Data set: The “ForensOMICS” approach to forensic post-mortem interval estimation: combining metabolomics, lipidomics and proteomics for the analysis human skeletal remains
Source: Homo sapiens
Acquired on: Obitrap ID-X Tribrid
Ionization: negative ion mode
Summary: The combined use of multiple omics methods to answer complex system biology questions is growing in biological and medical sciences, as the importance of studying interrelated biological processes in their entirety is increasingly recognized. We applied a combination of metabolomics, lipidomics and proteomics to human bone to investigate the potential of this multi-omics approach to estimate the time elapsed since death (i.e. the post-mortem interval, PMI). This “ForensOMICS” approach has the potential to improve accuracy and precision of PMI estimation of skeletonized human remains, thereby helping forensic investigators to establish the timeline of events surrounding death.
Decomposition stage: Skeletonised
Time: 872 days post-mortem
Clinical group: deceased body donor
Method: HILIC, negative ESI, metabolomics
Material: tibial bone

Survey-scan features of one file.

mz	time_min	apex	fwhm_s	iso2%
401.235	1.70	7.7e4	5	-
600.425	1.70	7.5e4	8	-
725.481	1.70	7.2e4	4	-
462.284	1.70	7.0e4	5	-
456.294	1.70	6.9e4	4	-
551.319	1.70	6.6e4	9	-
508.327	1.70	6.0e4	2	-
648.410	1.70	5.2e4	4	-
665.460	1.71	3.1e5	9	-
485.346	1.71	2.9e5	11	-
354.263	1.71	2.8e5	8	-
354.233	1.71	2.5e5	8	-
511.362	1.71	2.5e5	8	-
562.955	1.71	1.9e5	5	-
649.446	1.71	1.8e5	4	-
501.341	1.71	1.8e5	8	-
396.274	1.71	1.7e5	9	-
613.429	1.71	1.7e5	6	-
452.300	1.71	1.4e5	7	-
384.274	1.71	1.3e5	6	-
460.305	1.71	1.3e5	15	-
392.974	1.71	1.2e5	3	-
687.446	1.71	1.2e5	5	-
437.289	1.71	1.2e5	12	-
497.272	1.71	1.2e5	10	-
371.223	1.71	1.1e5	5	-
352.248	1.71	1.1e5	7	-
410.203	1.71	1.1e5	6	-
398.289	1.71	9.8e4	9	-
789.206	1.71	8.9e4	4	-
454.317	1.71	8.7e4	4	-
450.284	1.71	8.3e4	5	-
416.278	1.71	7.5e4	6	-
506.987	1.71	7.4e4	2	-
432.273	1.71	7.3e4	6	-
409.257	1.71	6.8e4	6	-
403.248	1.71	6.0e4	6	-
669.492	1.72	1.9e5	9	-
399.235	1.72	1.4e5	12	-
443.299	1.72	1.4e5	12	-
